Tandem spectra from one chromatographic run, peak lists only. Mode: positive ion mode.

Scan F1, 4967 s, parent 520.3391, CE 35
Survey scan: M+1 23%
large (above 25% of base peak): 184.113 / 502.445 / 503.409
small (below 5%): 185.104

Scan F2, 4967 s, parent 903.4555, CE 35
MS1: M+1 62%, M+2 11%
large (above 25% of base peak): 307.183 / 471.199
medium (5-25%): 289.199
small (below 5%): 277.213

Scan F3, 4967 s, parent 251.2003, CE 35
large (above 25% of base peak): 215.126 / 233.147
medium (5-25%): 94.978 / 109.014 / 120.982 / 123.079 / 133.026 / 135.123 / 137.042 / 149.145 / 151.104 / 155.090 / 159.151 / 195.153

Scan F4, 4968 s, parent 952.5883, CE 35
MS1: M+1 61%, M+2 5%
large (above 25% of base peak): 412.192 / 440.479 / 507.318 / 519.413 / 583.501 / 725.329 / 765.902 / 788.399 / 817.183 / 862.261 / 916.094 / 929.083 / 934.147 / 943.466

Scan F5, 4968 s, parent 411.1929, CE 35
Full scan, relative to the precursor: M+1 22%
large (above 25% of base peak): 257.107 / 393.303
medium (5-25%): 123.982 / 175.020 / 258.111 / 259.159 / 327.306 / 340.292 / 367.330 / 368.351 / 375.425 / 379.249 / 382.246 / 394.142

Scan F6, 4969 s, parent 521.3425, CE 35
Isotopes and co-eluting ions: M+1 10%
large (above 25% of base peak): 184.072 / 502.411 / 503.446
small (below 5%): 185.115

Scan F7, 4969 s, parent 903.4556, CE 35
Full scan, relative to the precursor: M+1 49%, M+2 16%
large (above 25% of base peak): 307.194 / 471.214
medium (5-25%): 289.152
small (below 5%): 277.262

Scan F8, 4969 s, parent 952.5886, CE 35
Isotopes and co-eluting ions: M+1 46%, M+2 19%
large (above 25% of base peak): 675.585 / 707.614 / 738.667 / 758.619 / 788.667 / 876.114 / 881.378 / 893.567 / 900.575 / 906.513 / 908.841 / 916.619 / 933.723 / 934.845

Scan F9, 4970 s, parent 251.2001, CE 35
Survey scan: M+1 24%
large (above 25% of base peak): 215.131 / 233.255
medium (5-25%): 95.083 / 109.089 / 121.059 / 123.163 / 133.061 / 135.135 / 137.122 / 149.124 / 151.108 / 159.085 / 187.109 / 195.144

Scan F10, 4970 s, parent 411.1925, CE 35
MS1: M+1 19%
large (above 25% of base peak): 257.152 / 392.339 / 393.305
medium (5-25%): 175.020 / 243.124 / 258.125 / 259.255 / 261.148 / 327.162 / 365.297 / 367.202 / 368.289 / 375.393
small (below 5%): 342.196

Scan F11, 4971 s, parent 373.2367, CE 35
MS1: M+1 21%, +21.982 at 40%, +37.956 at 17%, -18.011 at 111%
large (above 25% of base peak): 191.173 / 255.263 / 273.140 / 337.324 / 355.363
medium (5-25%): 150.910 / 175.116 / 203.110 / 235.225 / 259.163 / 272.283 / 299.314 / 317.301 / 343.212

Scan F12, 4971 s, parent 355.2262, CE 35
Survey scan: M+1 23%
large (above 25% of base peak): 149.039 / 257.130 / 337.240
medium (5-25%): 191.061 / 205.079 / 255.193 / 299.216
small (below 5%): 151.143 / 217.155 / 231.168 / 271.184 / 273.129 / 281.272

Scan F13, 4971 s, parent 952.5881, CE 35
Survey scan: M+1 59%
large (above 25% of base peak): 389.329 / 934.248 / 935.532
medium (5-25%): 373.232 / 401.658 / 540.055 / 579.545 / 641.608 / 673.223 / 692.474 / 789.599 / 848.744 / 893.205 / 908.548

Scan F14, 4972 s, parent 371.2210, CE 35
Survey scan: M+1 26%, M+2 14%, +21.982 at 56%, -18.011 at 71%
large (above 25% of base peak): 352.426 / 353.309
medium (5-25%): 149.136 / 149.891 / 203.192 / 204.108 / 253.034 / 270.205 / 272.133 / 288.321 / 297.259 / 313.146 / 325.360 / 355.071

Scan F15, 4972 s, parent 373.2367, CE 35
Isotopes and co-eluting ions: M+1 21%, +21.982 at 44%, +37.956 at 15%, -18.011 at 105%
large (above 25% of base peak): 354.380 / 355.363
medium (5-25%): 116.143 / 151.046 / 189.049 / 191.195 / 235.208 / 255.104 / 273.176 / 283.313 / 288.342 / 299.150 / 344.117 / 345.363

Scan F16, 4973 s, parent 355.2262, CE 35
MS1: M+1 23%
large (above 25% of base peak): 149.048 / 257.215 / 337.218
medium (5-25%): 191.058 / 205.055 / 299.289
small (below 5%): 151.068 / 203.027 / 217.158 / 231.188 / 255.132 / 271.251 / 281.183 / 295.201

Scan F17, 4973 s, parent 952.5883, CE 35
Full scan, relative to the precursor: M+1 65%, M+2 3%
large (above 25% of base peak): 707.490 / 863.879 / 869.434 / 871.714 / 907.440 / 935.275 / 936.716
medium (5-25%): 312.255 / 573.139 / 623.347 / 710.061 / 775.420 / 791.206 / 819.513

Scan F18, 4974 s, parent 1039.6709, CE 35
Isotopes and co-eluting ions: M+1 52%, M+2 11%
large (above 25% of base peak): 502.499 / 520.463
medium (5-25%): 534.425 / 623.498
small (below 5%): 980.447

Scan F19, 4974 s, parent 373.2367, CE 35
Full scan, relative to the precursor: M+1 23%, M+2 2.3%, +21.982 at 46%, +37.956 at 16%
large (above 25% of base peak): 203.223 / 273.285 / 283.214 / 345.233 / 354.808
medium (5-25%): 218.981 / 233.055 / 235.152 / 243.041 / 290.731 / 299.283 / 300.174 / 312.665 / 337.373

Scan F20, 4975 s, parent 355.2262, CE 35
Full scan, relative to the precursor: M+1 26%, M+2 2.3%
large (above 25% of base peak): 149.011 / 257.159 / 337.196
medium (5-25%): 191.056 / 205.099 / 299.147
small (below 5%): 151.084 / 217.168 / 229.147 / 231.096 / 255.162 / 271.284 / 281.271 / 295.264

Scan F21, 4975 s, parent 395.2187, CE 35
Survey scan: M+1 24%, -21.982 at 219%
large (above 25% of base peak): 147.073 / 189.240 / 243.203 / 245.187 / 311.195 / 376.281 / 377.333
medium (5-25%): 190.138 / 244.210 / 312.216 / 319.386 / 349.014 / 351.279 / 379.338

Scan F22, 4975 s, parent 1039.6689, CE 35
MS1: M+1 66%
large (above 25% of base peak): 502.411 / 520.390
medium (5-25%): 534.458 / 623.362

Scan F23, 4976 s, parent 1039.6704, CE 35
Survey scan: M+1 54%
large (above 25% of base peak): 502.485 / 520.396
medium (5-25%): 534.416 / 623.327

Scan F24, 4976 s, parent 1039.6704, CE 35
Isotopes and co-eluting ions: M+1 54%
large (above 25% of base peak): 502.431 / 520.389
medium (5-25%): 503.485 / 521.397 / 534.420 / 623.336
small (below 5%): 624.404

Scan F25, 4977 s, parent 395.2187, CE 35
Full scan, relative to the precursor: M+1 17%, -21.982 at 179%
large (above 25% of base peak): 245.166 / 257.088 / 311.287 / 377.302
medium (5-25%): 147.067 / 188.896 / 190.045 / 191.053 / 243.207 / 267.251 / 339.086 / 348.685 / 376.194 / 378.383

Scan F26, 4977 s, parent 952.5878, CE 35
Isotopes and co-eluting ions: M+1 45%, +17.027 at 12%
large (above 25% of base peak): 481.679 / 585.247 / 618.641 / 766.300 / 767.241 / 863.536 / 865.845 / 879.431 / 907.505 / 934.920 / 935.778 / 936.793 / 943.633
medium (5-25%): 930.960

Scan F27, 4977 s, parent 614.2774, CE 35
large (above 25% of base peak): 328.137 / 393.168 / 567.418 / 581.523 / 595.545 / 596.368
medium (5-25%): 411.315 / 465.848 / 546.757 / 553.292 / 556.440 / 570.432 / 578.614 / 597.232

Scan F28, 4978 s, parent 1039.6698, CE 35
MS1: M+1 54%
large (above 25% of base peak): 502.459 / 520.387
medium (5-25%): 503.398 / 521.380 / 534.437 / 623.358

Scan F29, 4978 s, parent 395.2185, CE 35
large (above 25% of base peak): 245.156 / 311.197 / 376.447 / 377.368
medium (5-25%): 146.872 / 189.111 / 190.113 / 243.061 / 279.729 / 312.188 / 335.243 / 337.268 / 349.169 / 380.394

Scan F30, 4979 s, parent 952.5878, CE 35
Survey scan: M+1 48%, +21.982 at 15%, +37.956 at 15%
large (above 25% of base peak): 377.397 / 402.239 / 458.532 / 520.961 / 539.819 / 787.578 / 801.665 / 829.159 / 838.724 / 863.432 / 891.367 / 907.157 / 934.812 / 935.837

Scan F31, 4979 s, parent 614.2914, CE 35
large (above 25% of base peak): 295.232 / 328.322 / 520.320 / 555.185 / 567.917 / 577.917 / 578.755 / 582.988 / 595.486 / 596.538 / 597.154
medium (5-25%): 431.382 / 525.576 / 531.598

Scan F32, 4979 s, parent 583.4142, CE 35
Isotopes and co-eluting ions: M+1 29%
large (above 25% of base peak): 491.362 / 565.424
medium (5-25%): 221.164 / 399.374 / 425.355 / 477.541 / 547.452
small (below 5%): 223.197 / 235.260 / 359.130 / 364.387 / 375.452 / 411.438 / 492.009

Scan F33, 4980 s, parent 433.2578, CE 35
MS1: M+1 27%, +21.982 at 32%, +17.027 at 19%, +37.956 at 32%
large (above 25% of base peak): 251.220 / 269.067
medium (5-25%): 147.034 / 215.208 / 233.205 / 415.129
small (below 5%): 135.085 / 137.062 / 155.065 / 165.065 / 168.988

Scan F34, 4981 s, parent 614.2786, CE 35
large (above 25% of base peak): 328.138 / 595.479
medium (5-25%): 305.222 / 351.419 / 356.147 / 471.360 / 480.886 / 515.364 / 525.817 / 531.567 / 562.211 / 567.246 / 578.461 / 596.345

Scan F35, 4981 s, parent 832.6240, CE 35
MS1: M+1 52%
large (above 25% of base peak): 496.412
medium (5-25%): 419.430
small (below 5%): 478.542 / 814.354

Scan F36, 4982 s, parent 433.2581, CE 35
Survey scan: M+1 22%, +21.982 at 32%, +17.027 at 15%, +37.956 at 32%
large (above 25% of base peak): 233.188 / 251.155 / 269.136
medium (5-25%): 147.008 / 215.224 / 415.052
small (below 5%): 135.065 / 151.125 / 154.940 / 165.080 / 169.174 / 311.376

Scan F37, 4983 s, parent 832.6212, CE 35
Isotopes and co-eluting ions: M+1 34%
large (above 25% of base peak): 496.524
medium (5-25%): 337.356 / 419.405
small (below 5%): 495.895 / 814.562

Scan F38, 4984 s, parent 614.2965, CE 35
large (above 25% of base peak): 555.551 / 595.331 / 596.424
medium (5-25%): 350.874 / 428.226 / 453.534 / 486.470 / 493.376 / 503.118 / 516.516 / 521.289 / 539.868 / 568.293 / 597.314

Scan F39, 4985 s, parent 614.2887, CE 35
large (above 25% of base peak): 450.184 / 568.063 / 572.932 / 578.691 / 595.361 / 596.344 / 604.534
medium (5-25%): 277.317 / 409.504 / 472.929 / 507.335 / 515.463 / 577.861 / 597.258

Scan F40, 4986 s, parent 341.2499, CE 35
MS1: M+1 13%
large (above 25% of base peak): 323.235
medium (5-25%): 247.313
small (below 5%): 121.132 / 135.029 / 146.991 / 172.971 / 189.128 / 233.129 / 245.035 / 271.198 / 305.195 / 309.233

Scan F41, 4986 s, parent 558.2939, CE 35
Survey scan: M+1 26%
large (above 25% of base peak): 201.051 / 499.242
medium (5-25%): 202.047 / 529.256 / 539.843
small (below 5%): 184.811 / 235.023 / 353.198 / 357.193 / 473.353 / 485.063 / 512.899 / 540.703 / 545.480

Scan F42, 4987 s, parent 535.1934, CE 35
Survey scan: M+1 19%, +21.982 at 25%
large (above 25% of base peak): 335.127 / 352.369 / 357.440 / 516.464 / 517.305
medium (5-25%): 263.329 / 313.201 / 384.353 / 464.244 / 467.208 / 477.205 / 491.663 / 499.063 / 503.371

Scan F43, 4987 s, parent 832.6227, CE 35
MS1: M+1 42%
large (above 25% of base peak): 496.523
medium (5-25%): 337.404 / 419.417
small (below 5%): 814.514

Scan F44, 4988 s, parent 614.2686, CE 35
large (above 25% of base peak): 313.245 / 325.736 / 351.151 / 402.675 / 413.432 / 437.351 / 455.429 / 521.525 / 555.379 / 577.164 / 595.452 / 596.458
medium (5-25%): 295.337 / 405.474

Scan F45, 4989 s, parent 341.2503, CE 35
large (above 25% of base peak): 323.275
small (below 5%): 109.114 / 121.029 / 135.078 / 146.964 / 149.067 / 161.086 / 174.993 / 217.180 / 245.267 / 247.197 / 305.241 / 309.212

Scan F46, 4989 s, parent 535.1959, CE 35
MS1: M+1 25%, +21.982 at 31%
large (above 25% of base peak): 516.513 / 517.461
medium (5-25%): 228.100 / 309.223 / 333.172 / 341.267 / 363.309 / 401.483 / 425.466 / 463.964 / 477.348 / 488.372 / 499.318 / 525.358

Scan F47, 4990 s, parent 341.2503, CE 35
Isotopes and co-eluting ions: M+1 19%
large (above 25% of base peak): 323.240
small (below 5%): 109.068 / 121.038 / 134.968 / 147.001 / 161.085 / 175.017 / 217.192 / 247.233 / 305.298 / 309.218

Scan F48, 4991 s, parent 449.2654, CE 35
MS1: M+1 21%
large (above 25% of base peak): 337.272 / 431.321
medium (5-25%): 168.984 / 263.251 / 351.274 / 430.516 / 440.377
small (below 5%): 187.030 / 245.134 / 306.971 / 318.755 / 359.236 / 375.315 / 389.345

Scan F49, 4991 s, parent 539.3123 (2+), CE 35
large (above 25% of base peak): 467.345 / 502.493 / 509.862 / 521.526 / 558.215 / 974.587
medium (5-25%): 240.147 / 335.247 / 357.511 / 371.296 / 447.612 / 481.510 / 520.788 / 885.389

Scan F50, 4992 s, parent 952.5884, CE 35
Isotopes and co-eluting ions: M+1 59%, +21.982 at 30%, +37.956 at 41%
large (above 25% of base peak): 336.169 / 476.348 / 868.506 / 908.347 / 922.372 / 934.430 / 935.714
medium (5-25%): 362.315 / 503.428 / 590.309 / 604.285 / 768.498 / 894.846 / 929.163

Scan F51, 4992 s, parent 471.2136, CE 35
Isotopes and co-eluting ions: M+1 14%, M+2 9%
large (above 25% of base peak): 307.164 / 453.294
medium (5-25%): 217.884 / 298.274 / 359.261 / 425.292 / 428.918 / 430.213 / 435.131 / 447.419 / 452.383
small (below 5%): 176.843 / 411.357 / 454.401

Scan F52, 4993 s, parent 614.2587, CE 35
large (above 25% of base peak): 305.226 / 401.299 / 408.148 / 445.942 / 493.309 / 498.998 / 515.571 / 516.682 / 520.623 / 541.269 / 568.562 / 577.716 / 595.566 / 596.393

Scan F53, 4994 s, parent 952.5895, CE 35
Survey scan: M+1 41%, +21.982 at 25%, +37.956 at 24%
large (above 25% of base peak): 606.764 / 616.617 / 775.689 / 933.981 / 934.932 / 935.772
medium (5-25%): 280.953 / 351.194 / 504.359 / 506.096 / 818.953 / 841.746 / 915.585 / 926.314

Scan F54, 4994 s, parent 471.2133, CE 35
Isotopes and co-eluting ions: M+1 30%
large (above 25% of base peak): 307.254 / 430.024
medium (5-25%): 217.970 / 337.243 / 359.188 / 425.032 / 446.853 / 453.032 / 453.666
small (below 5%): 384.454 / 413.409 / 426.903 / 447.846 / 451.933

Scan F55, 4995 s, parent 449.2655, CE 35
large (above 25% of base peak): 337.375 / 431.346
medium (5-25%): 169.095 / 263.252 / 430.509
small (below 5%): 187.147 / 245.301 / 288.785 / 375.260 / 395.362 / 403.367 / 413.382 / 421.204 / 440.903

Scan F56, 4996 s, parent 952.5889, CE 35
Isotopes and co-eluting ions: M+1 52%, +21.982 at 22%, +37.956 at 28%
large (above 25% of base peak): 431.432 / 491.458 / 503.274 / 546.276 / 620.985 / 702.687 / 766.822 / 823.289 / 898.517 / 906.391 / 914.248 / 916.723 / 920.242 / 934.681

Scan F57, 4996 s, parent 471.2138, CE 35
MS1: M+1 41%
large (above 25% of base peak): 307.302
medium (5-25%): 359.235 / 397.361 / 430.259 / 447.763 / 452.238 / 453.358
small (below 5%): 217.982 / 267.335 / 289.040 / 297.194 / 315.337 / 418.984 / 435.197

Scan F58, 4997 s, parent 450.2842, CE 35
large (above 25% of base peak): 432.919
medium (5-25%): 251.216 / 337.348 / 338.407 / 431.387
small (below 5%): 269.269 / 415.196

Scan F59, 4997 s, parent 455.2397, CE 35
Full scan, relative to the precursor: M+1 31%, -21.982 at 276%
large (above 25% of base peak): 291.208
medium (5-25%): 313.256 / 436.224 / 437.311
small (below 5%): 186.897 / 314.227

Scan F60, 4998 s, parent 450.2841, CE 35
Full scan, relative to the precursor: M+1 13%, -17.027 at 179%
large (above 25% of base peak): 433.013
medium (5-25%): 251.122 / 269.087 / 338.370 / 431.267 / 432.330
small (below 5%): 337.351

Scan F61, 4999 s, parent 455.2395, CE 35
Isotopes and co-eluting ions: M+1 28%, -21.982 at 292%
large (above 25% of base peak): 291.253 / 436.233
medium (5-25%): 313.347 / 314.373 / 437.235
small (below 5%): 187.030

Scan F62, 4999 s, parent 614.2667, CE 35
large (above 25% of base peak): 491.258 / 567.536 / 569.221 / 581.392 / 582.432 / 585.685 / 595.393 / 596.460
medium (5-25%): 350.368 / 389.285 / 396.096 / 555.964 / 557.199 / 605.701

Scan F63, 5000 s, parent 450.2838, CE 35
large (above 25% of base peak): 432.989
medium (5-25%): 251.103 / 431.255 / 432.323
small (below 5%): 268.910 / 337.354 / 338.331

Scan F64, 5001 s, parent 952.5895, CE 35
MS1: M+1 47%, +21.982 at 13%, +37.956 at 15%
large (above 25% of base peak): 851.195 / 904.208 / 917.349 / 921.313 / 934.582 / 935.535
medium (5-25%): 471.094 / 499.201 / 655.896 / 684.164 / 745.690 / 801.119 / 871.972 / 927.822

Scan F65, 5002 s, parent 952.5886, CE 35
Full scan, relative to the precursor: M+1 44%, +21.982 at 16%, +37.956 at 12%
large (above 25% of base peak): 387.283 / 485.898 / 622.326 / 643.557 / 685.618 / 736.840 / 748.831 / 819.729 / 863.465 / 882.433 / 885.246 / 919.352 / 935.030 / 935.984

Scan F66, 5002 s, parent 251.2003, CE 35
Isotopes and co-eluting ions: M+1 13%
large (above 25% of base peak): 215.127 / 233.131
medium (5-25%): 81.056 / 94.988 / 109.063 / 121.012 / 122.981 / 133.103 / 135.029 / 137.043 / 145.115 / 149.185 / 151.074 / 195.015

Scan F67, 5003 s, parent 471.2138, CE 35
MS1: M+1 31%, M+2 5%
large (above 25% of base peak): 307.182
medium (5-25%): 308.194 / 453.298
small (below 5%): 359.300 / 407.401 / 430.012 / 435.368 / 454.300

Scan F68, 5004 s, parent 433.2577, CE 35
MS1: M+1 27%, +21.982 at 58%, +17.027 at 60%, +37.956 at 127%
large (above 25% of base peak): 233.135 / 251.171 / 252.211 / 268.973
medium (5-25%): 147.005 / 215.136 / 216.166 / 234.285 / 270.127 / 415.145 / 416.209
small (below 5%): 155.064 / 165.149 / 169.110

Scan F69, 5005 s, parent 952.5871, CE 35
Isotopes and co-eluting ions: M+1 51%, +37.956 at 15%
large (above 25% of base peak): 647.495 / 654.551 / 658.361 / 673.859 / 736.668 / 773.653 / 787.628 / 802.557 / 867.741 / 894.688 / 909.771 / 934.412 / 935.677 / 936.705

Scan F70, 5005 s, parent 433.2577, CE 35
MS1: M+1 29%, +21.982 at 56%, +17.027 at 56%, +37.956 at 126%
large (above 25% of base peak): 233.223 / 251.121 / 269.215
medium (5-25%): 147.066 / 215.148 / 415.113
small (below 5%): 135.067 / 137.072 / 151.083 / 155.073 / 165.024 / 169.042 / 414.311

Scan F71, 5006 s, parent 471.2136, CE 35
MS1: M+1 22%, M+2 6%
large (above 25% of base peak): 307.190 / 308.325
medium (5-25%): 453.338
small (below 5%): 337.372 / 359.369 / 430.893 / 435.399 / 454.371

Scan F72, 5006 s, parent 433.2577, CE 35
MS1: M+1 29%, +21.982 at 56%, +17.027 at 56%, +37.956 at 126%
large (above 25% of base peak): 233.201 / 251.131 / 252.218 / 269.081
medium (5-25%): 147.112 / 215.142 / 216.232 / 234.210 / 270.084 / 415.109 / 416.060
small (below 5%): 135.101 / 165.034 / 416.687

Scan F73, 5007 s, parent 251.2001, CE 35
large (above 25% of base peak): 215.137 / 233.119
medium (5-25%): 80.949 / 95.021 / 109.042 / 121.034 / 123.049 / 133.066 / 135.019 / 137.084 / 149.122 / 151.091 / 154.899 / 195.152

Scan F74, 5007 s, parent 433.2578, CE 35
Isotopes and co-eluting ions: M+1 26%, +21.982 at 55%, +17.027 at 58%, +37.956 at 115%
large (above 25% of base peak): 233.232 / 251.143 / 269.199
medium (5-25%): 146.980 / 215.154 / 415.321
small (below 5%): 135.110 / 136.954 / 151.118 / 155.071 / 165.057 / 169.077

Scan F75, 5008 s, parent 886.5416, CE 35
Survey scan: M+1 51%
large (above 25% of base peak): 474.147 / 644.763 / 721.525 / 724.577 / 733.294 / 736.022 / 752.613 / 757.485 / 822.999 / 849.656 / 867.642 / 868.441 / 869.583 / 873.653

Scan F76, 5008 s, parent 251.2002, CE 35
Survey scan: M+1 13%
large (above 25% of base peak): 215.147 / 233.132
medium (5-25%): 81.004 / 94.976 / 108.981 / 119.070 / 121.096 / 123.040 / 133.085 / 134.995 / 137.008 / 149.131 / 151.025 / 195.152

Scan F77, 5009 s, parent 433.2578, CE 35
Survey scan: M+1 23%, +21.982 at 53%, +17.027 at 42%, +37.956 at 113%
large (above 25% of base peak): 215.121 / 233.240 / 251.222 / 268.996
medium (5-25%): 147.053 / 415.155
small (below 5%): 135.088 / 151.153 / 165.138 / 414.421

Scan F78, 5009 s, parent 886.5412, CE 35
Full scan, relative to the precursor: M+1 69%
large (above 25% of base peak): 454.183 / 517.843 / 562.446 / 565.109 / 605.336 / 619.521 / 683.402 / 723.490 / 737.865 / 824.475 / 829.422 / 867.816 / 868.528 / 869.502

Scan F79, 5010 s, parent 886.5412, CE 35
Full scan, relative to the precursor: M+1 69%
large (above 25% of base peak): 454.256 / 692.508 / 811.746 / 841.599 / 857.089 / 868.575 / 869.565 / 870.169
medium (5-25%): 353.350 / 366.709 / 717.474 / 752.059 / 752.775 / 782.956

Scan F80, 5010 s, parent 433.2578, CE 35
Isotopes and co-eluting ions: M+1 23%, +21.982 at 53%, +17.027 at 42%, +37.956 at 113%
large (above 25% of base peak): 216.249 / 233.202 / 234.235 / 251.116 / 252.236 / 269.006 / 270.135 / 416.226
medium (5-25%): 137.089 / 147.081 / 148.065 / 195.111 / 215.171 / 415.140

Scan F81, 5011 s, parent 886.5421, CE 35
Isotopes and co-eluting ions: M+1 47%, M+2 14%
large (above 25% of base peak): 867.558 / 868.518
medium (5-25%): 407.392 / 433.326 / 454.278 / 572.266 / 727.562 / 734.458 / 752.341 / 770.926 / 783.663 / 824.351 / 842.646 / 863.705

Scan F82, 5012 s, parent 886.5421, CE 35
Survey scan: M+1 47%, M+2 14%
large (above 25% of base peak): 454.073 / 455.162 / 841.566 / 868.893
medium (5-25%): 405.354 / 565.718 / 605.542 / 660.104 / 701.756 / 715.927 / 735.617 / 819.769 / 851.320 / 870.022

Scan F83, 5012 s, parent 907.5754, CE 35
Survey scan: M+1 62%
large (above 25% of base peak): 313.214 / 454.238
medium (5-25%): 436.324 / 514.461 / 594.328 / 847.593 / 888.965 / 889.957
small (below 5%): 454.859 / 576.483 / 577.332 / 591.030 / 771.824 / 804.104

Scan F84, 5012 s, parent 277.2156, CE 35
large (above 25% of base peak): 121.014 / 135.125 / 149.064 / 163.135 / 221.224 / 235.153 / 241.232 / 259.198
medium (5-25%): 106.997 / 147.066 / 161.050 / 177.065 / 195.144 / 231.176

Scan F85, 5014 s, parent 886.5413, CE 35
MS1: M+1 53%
large (above 25% of base peak): 454.263 / 752.435 / 869.459
medium (5-25%): 535.522 / 574.856 / 736.339 / 758.755 / 781.703 / 797.838 / 799.648 / 858.610 / 859.923 / 868.212 / 870.427

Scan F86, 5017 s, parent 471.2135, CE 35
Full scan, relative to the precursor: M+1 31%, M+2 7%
large (above 25% of base peak): 307.266
medium (5-25%): 218.073 / 359.357 / 365.266 / 430.309 / 452.343 / 453.313 / 461.273
small (below 5%): 314.702 / 337.276 / 384.177 / 435.373 / 447.483 / 456.245

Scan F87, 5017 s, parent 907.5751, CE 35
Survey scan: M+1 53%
large (above 25% of base peak): 454.177
medium (5-25%): 313.327 / 436.303
small (below 5%): 393.172 / 455.376

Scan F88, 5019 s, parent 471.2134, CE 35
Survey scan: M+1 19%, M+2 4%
large (above 25% of base peak): 307.257
medium (5-25%): 218.065 / 337.393 / 359.329 / 430.213 / 439.277 / 452.362 / 453.228
small (below 5%): 176.940 / 215.089 / 261.265 / 379.686 / 427.385 / 447.168

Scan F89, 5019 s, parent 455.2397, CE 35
large (above 25% of base peak): 313.291 / 436.213
medium (5-25%): 291.329 / 314.353 / 437.236
small (below 5%): 393.170

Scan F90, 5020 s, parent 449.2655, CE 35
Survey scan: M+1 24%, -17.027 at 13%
large (above 25% of base peak): 337.392 / 430.469 / 431.224
medium (5-25%): 245.217
small (below 5%): 169.026 / 315.373 / 316.318 / 319.100 / 335.051 / 368.398 / 373.390 / 391.363 / 417.382 / 428.663

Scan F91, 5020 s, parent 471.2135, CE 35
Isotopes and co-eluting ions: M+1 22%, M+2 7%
large (above 25% of base peak): 307.165 / 430.012
medium (5-25%): 218.038 / 337.388 / 359.417 / 411.907 / 425.402 / 447.375 / 452.373 / 453.256
small (below 5%): 176.935 / 327.363 / 353.172 / 373.337

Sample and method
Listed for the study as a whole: Petroselinum crispum, blank sample
Mass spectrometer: LTQ-FT (Thermo Fisher Scientific)
This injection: cultivar: Paramount; organism: Petroselinum crispum; treatment: cultivation shelf grown
Dataset: LC-MS analysis of parsley
